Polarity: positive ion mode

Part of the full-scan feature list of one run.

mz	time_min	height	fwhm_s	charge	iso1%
149.965	12.57	2.2e1	4	-	-
147.955	12.57	7.5e0	4	-	-
224.972	12.58	1.0e1	3	-	-
143.959	12.60	4.8e1	4	-	-
113.963	12.60	2.5e1	2	-	-
125.960	12.60	1.4e1	4	-	-
223.987	12.62	8.4e1	6	-	-
165.979	12.62	3.8e1	7	-	-
115.966	12.62	1.2e1	9	-	-
139.024	12.62	1.2e1	6	-	-
111.746	12.62	5.1e0	5	-	-
183.970	12.63	1.7e1	5	-	-
243.883	12.64	1.9e1	5	-	-
119.018	12.64	1.0e1	4	-	-
102.506	12.64	9.1e0	5	-	-
231.969	12.65	5.1e0	4	-	-
165.986	12.66	3.5e1	6	-	-
124.963	12.66	1.0e1	3	-	-
111.522	12.67	6.7e1	19	-	-
161.968	12.67	4.1e0	5	-	-
195.991	12.68	4.6e1	4	-	-
139.991	12.69	4.7e1	3	-	-
139.032	12.69	1.0e1	5	-	-
169.975	12.69	9.2e0	4	-	-
223.992	12.70	8.2e1	3	-	-
186.976	12.72	8.3e1	5	-	-
279.135	12.72	3.8e0	4	-	-
125.971	12.73	2.6e1	7	-	-
142.999	12.77	1.5e1	8	-	-
101.505	12.77	1.0e1	3	-	-
113.018	12.79	3.9e1	4	-	-
113.964	12.79	2.4e1	7	-	-
144.980	12.79	1.5e1	5	-	-
112.521	12.80	3.9e1	6	-	-
140.959	12.80	2.4e1	3	-	-
125.967	12.80	2.0e1	5	-	-
109.518	12.80	6.1e0	6	-	-
112.516	12.82	3.9e1	8	-	-
102.040	12.82	8.7e0	4	-	-
139.991	12.83	5.2e1	6	-	-
243.888	12.83	1.8e1	5	-	-
185.991	12.83	1.2e1	7	-	-
114.976	12.83	7.1e0	4	-	-
143.964	12.84	4.6e1	4	-	-
145.950	12.84	2.0e1	3	-	-
137.968	12.84	1.7e1	7	-	-
153.964	12.85	2.8e1	5	-	-
137.958	12.85	9.1e0	6	-	-
157.043	12.85	8.1e0	4	-	-
130.964	12.86	1.6e1	5	-	-
113.018	12.87	4.0e1	2	-	-
126.979	12.87	2.1e1	6	-	-
286.893	12.87	1.1e1	5	-	-
101.072	12.89	2.5e1	3	-	-
241.887	12.90	3.1e1	4	-	-
143.961	12.90	6.2e1	4	-	-
109.970	12.90	7.1e0	4	-	-
186.976	12.91	8.7e1	3	-	-
113.513	12.91	8.2e0	4	-	-
109.020	12.91	5.1e0	7	-	-
108.962	12.93	1.6e1	6	-	-
137.969	12.94	1.4e1	5	-	-
108.027	12.94	1.3e1	4	-	-
139.993	12.95	4.5e1	3	-	-
101.068	12.95	3.0e1	6	-	-
172.987	12.95	1.7e1	5	-	-
102.036	12.95	1.3e1	5	-	-
112.945	12.95	6.1e0	4	-	-
111.518	12.96	6.0e1	14	-	-
117.968	12.97	8.1e0	6	-	-
154.972	13.01	6.2e1	8	-	-
282.900	13.01	1.4e1	3	-	-
101.012	13.01	1.3e1	3	-	-
313.896	13.01	1.5e1	5	-	-
166.955	13.01	1.2e1	5	-	-
576.543	13.01	6.2e0	5	-	-
113.964	13.02	2.2e1	5	-	-
165.986	13.04	3.9e1	5	-	-
140.957	13.04	2.9e1	6	-	-
102.092	13.04	7.1e0	5	-	-
284.913	13.05	2.4e1	3	-	-
110.017	13.06	7.0e1	7	-	-
111.518	13.06	5.7e1	4	-	-
139.028	13.06	1.2e1	8	-	-
195.987	13.07	3.4e1	5	-	-
101.072	13.07	2.6e1	6	-	-
100.014	13.07	2.0e1	8	-	-
102.027	13.08	1.5e1	5	-	-
144.985	13.09	2.5e1	3	-	-
385.297	13.09	2.0e1	6	-	-
159.966	13.09	1.1e1	5	-	-
158.967	13.10	7.2e1	7	-	-
139.992	13.10	5.0e1	7	-	-
115.968	13.11	1.4e1	5	-	-
149.992	13.12	1.5e1	5	-	-
100.509	13.13	5.9e1	32	-	-
129.049	13.16	7.1e0	5	-	-
143.960	13.17	4.8e1	5	-	-
102.029	13.17	1.0e1	3	-	-
143.963	13.17	5.8e1	4	-	-
140.954	13.17	1.8e1	4	-	-
114.014	13.18	1.6e1	8	-	-
138.968	13.18	9.1e0	4	-	-
466.434	13.18	5.1e0	4	-	-
115.967	13.20	2.0e1	4	-	-
112.519	13.21	4.5e1	19	-	-
112.966	13.22	6.1e0	6	-	-
165.982	13.24	3.2e1	6	-	-
137.957	13.24	1.0e1	4	-	-
126.979	13.25	1.2e1	4	-	-
124.963	13.25	6.4e0	5	-	-
143.961	13.27	6.0e1	10	-	-
113.018	13.27	4.6e1	6	-	-
128.953	13.27	5.9e0	4	-	-
113.968	13.28	2.5e1	5	-	-
108.021	13.28	1.6e1	5	-	-
436.408	13.28	5.1e0	2	-	-
154.970	13.29	7.3e1	9	-	-
449.393	13.31	8.1e0	4	-	-
181.998	13.31	7.1e0	4	-	-
101.012	13.33	1.5e1	3	-	-
496.463	13.33	9.1e0	3	-	-
139.990	13.34	5.8e1	7	-	-
144.977	13.34	1.8e1	4	-	-
126.969	13.36	1.1e1	6	-	-
564.531	13.36	1.0e1	4	-	-
190.999	13.36	8.1e0	3	-	-
110.018	13.37	6.8e1	39	-	-
224.996	13.39	2.5e1	4	-	-
178.990	13.39	1.6e1	5	-	-
101.512	13.39	9.1e0	4	-	-
156.970	13.40	1.1e1	5	-	-
158.966	13.41	5.5e1	9	-	-
581.565	13.41	6.8e0	3	-	-
102.084	13.41	5.5e0	6	-	-
154.966	13.42	5.4e1	5	-	-
101.073	13.42	3.7e1	15	-	-
174.949	13.42	5.1e0	4	-	-
145.958	13.45	2.6e1	5	-	-
186.980	13.46	8.0e1	5	-	-
142.989	13.47	2.3e1	5	-	-
115.967	13.48	1.7e1	15	-	-
101.501	13.48	8.1e0	5	-	-
291.916	13.49	5.1e0	5	-	-
100.011	13.51	2.0e1	16	-	-
101.517	13.51	9.4e0	3	-	-
139.988	13.52	5.8e1	6	-	-
138.972	13.52	1.1e1	4	-	-
636.632	13.53	8.1e0	4	-	-
169.979	13.53	8.1e0	5	-	-
113.016	13.54	4.5e1	9	-	-
145.954	13.55	3.3e1	7	-	-
143.961	13.55	7.6e1	9	-	-
140.993	13.56	5.2e1	8	-	-
145.959	13.58	2.7e1	6	-	-
137.969	13.59	1.9e1	4	-	-
101.506	13.59	1.2e1	6	-	-
158.960	13.61	4.2e1	6	-	-
195.997	13.61	3.6e1	7	-	-
125.967	13.61	9.6e0	4	-	-
109.521	13.62	7.1e0	3	-	-
131.540	13.63	6.1e0	4	-	-
156.992	13.64	1.7e1	4	-	-
482.505	13.64	6.1e0	6	-	-
113.013	13.66	3.6e1	7	-	-
172.972	13.66	1.3e1	3	-	-
110.527	13.67	1.1e1	3	-	-
111.518	13.68	6.7e1	3	-	-
145.968	13.68	2.8e1	3	-	-
155.973	13.68	1.4e1	5	-	-
139.990	13.70	6.5e1	4	-	-
100.016	13.70	1.6e1	5	-	-
139.025	13.70	9.1e0	6	-	-
144.978	13.71	1.7e1	6	-	-
126.976	13.71	1.2e1	6	-	-
540.528	13.73	1.4e1	5	-	-
147.957	13.73	1.0e1	5	-	-
152.972	13.73	7.9e0	4	-	-
179.999	13.73	7.1e0	3	-	-
428.400	13.74	5.9e0	3	-	-
482.487	13.75	1.2e1	5	-	-
108.024	13.76	1.1e1	3	-	-
100.509	13.77	6.4e1	29	-	-
144.985	13.77	2.7e1	4	-	-
149.985	13.77	1.0e1	4	-	-
593.552	13.78	7.1e0	4	-	-
154.968	13.79	6.0e1	11	-	-
143.965	13.80	7.1e1	8	-	-
466.409	13.81	1.7e1	4	-	-
482.420	13.81	1.5e1	4	-	-
468.474	13.81	1.0e1	4	-	-
570.545	13.81	7.1e0	4	-	-
111.967	13.81	6.1e0	6	-	-
102.092	13.81	6.1e0	6	-	-
546.508	13.82	1.0e1	4	-	-
101.512	13.83	1.4e1	3	-	-
195.988	13.84	3.0e1	5	-	-
108.020	13.84	1.2e1	5	-	-
285.902	13.84	1.0e1	5	-	-
102.035	13.84	7.1e0	5	-	-
